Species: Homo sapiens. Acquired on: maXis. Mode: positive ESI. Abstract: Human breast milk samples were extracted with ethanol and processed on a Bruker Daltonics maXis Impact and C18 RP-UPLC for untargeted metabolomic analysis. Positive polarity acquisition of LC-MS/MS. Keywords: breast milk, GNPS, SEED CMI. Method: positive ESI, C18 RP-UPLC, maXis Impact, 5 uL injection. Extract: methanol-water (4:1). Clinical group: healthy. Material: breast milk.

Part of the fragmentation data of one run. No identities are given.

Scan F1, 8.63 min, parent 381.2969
MZ | RelativeIntensity
:--- | :---
189.0065 | 999
185.0108 | 825
174.9900 | 600
143.0008 | 536
140.9854 | 420
131.0004 | 379
184.0738 | 336
203.0230 | 326
170.9941 | 313
199.0273 | 299
205.0153 | 286
171.0318 | 243
167.0367 | 228
151.0078 | 222
191.0027 | 220
195.0672 | 193
157.0143 | 191
264.2688 | 181
213.0411 | 177
181.0559 | 165
176.9865 | 160
197.0489 | 157
187.0011 | 154
172.9885 | 152
184.9849 | 152
145.0181 | 147
183.0452 | 147
339.2197 | 143

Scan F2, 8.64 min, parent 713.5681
MZ | RelativeIntensity
:--- | :---
713.5707 | 999
184.0772 | 181
411.3541 | 150
711.4204 | 119
435.3026 | 118
189.0043 | 117
433.3228 | 82
155.1450 | 77
199.0276 | 75
337.1607 | 65
630.3049 | 65
203.1841 | 64
83.0848 | 63
340.2955 | 63
178.9882 | 61
185.0106 | 61
648.0352 | 60
203.0224 | 59
344.8736 | 58
636.9882 | 57
598.7902 | 56
171.0011 | 55
303.2174 | 55
480.2457 | 55
335.1469 | 55
419.3282 | 54
504.3591 | 54
358.2324 | 54

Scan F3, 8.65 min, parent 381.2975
MZ | RelativeIntensity
:--- | :---
189.0045 | 999
174.9900 | 465
185.0108 | 460
170.9940 | 389
203.0207 | 363
142.9975 | 360
191.0002 | 338
130.9990 | 334
181.0536 | 323
167.0334 | 321
171.0321 | 304
199.0257 | 300
172.9878 | 258
163.0120 | 243
153.0212 | 230
165.0231 | 219
176.9823 | 202
186.0124 | 199
243.0638 | 190
146.9921 | 177
183.0453 | 166
156.9801 | 165
184.9861 | 151
169.0182 | 148
264.2759 | 145
217.0394 | 137
166.9980 | 134
225.0428 | 130

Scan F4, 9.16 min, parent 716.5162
MZ | RelativeIntensity
:--- | :---
575.5036 | 999
577.5176 | 467
576.5055 | 324
184.0731 | 244
578.5194 | 112
337.2719 | 71
135.1148 | 71
97.1015 | 61
679.4709 | 59
85.0931 | 55
338.2755 | 54
313.2818 | 53
123.1137 | 45
340.2917 | 43
162.1428 | 43
304.2908 | 41
95.0873 | 40
266.2628 | 40
460.2870 | 39
389.2473 | 38
265.2474 | 38
101.0971 | 36
681.4837 | 36
575.3287 | 36
254.1244 | 35
137.1308 | 34
514.3822 | 31
190.9022 | 29

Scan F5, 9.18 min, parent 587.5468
MZ | RelativeIntensity
:--- | :---
587.5436 | 999
126.1003 | 64
76.1082 | 54
171.0630 | 53
340.9793 | 52
365.1017 | 50
336.1494 | 49
417.2560 | 49
352.8145 | 47
320.8755 | 46
300.1462 | 45
308.9368 | 45
308.8791 | 44
391.7382 | 43
133.0666 | 42
225.9584 | 41
299.1490 | 40
455.9894 | 40
585.2457 | 40

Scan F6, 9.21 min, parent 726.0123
MZ | RelativeIntensity
:--- | :---
184.0727 | 999
337.2746 | 371
361.2721 | 258
364.2618 | 200
542.4820 | 131
175.1321 | 118
621.4132 | 109
543.5077 | 105
279.2656 | 104
339.2905 | 99
109.0960 | 99
679.4698 | 94
117.0864 | 93
666.4757 | 92
233.1727 | 86
365.1012 | 81
129.0522 | 79
157.1218 | 78
184.1038 | 76
259.2085 | 76
393.2934 | 75
363.2829 | 74
349.2552 | 70
371.2342 | 69
302.9631 | 69
190.8995 | 67
338.3010 | 67
97.0626 | 66

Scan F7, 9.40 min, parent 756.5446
MZ | RelativeIntensity
:--- | :---
184.0729 | 999
185.0751 | 35
505.3330 | 24
389.2483 | 23
233.1776 | 22

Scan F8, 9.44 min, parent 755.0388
MZ | RelativeIntensity
:--- | :---
184.0736 | 999
361.2782 | 143
389.3002 | 105
563.3776 | 93
680.4652 | 87
389.2490 | 85
570.5179 | 80
621.4216 | 74
505.3297 | 68
157.1173 | 62
679.4609 | 61
362.2781 | 59
146.9833 | 57
233.1715 | 57
87.0446 | 51
695.5150 | 50
105.0695 | 39
135.1188 | 38
331.2026 | 38
737.5068 | 38
447.2898 | 37
448.2994 | 36
95.0875 | 36
119.0920 | 36
612.5434 | 33
735.4861 | 32
391.2664 | 31
407.3201 | 31
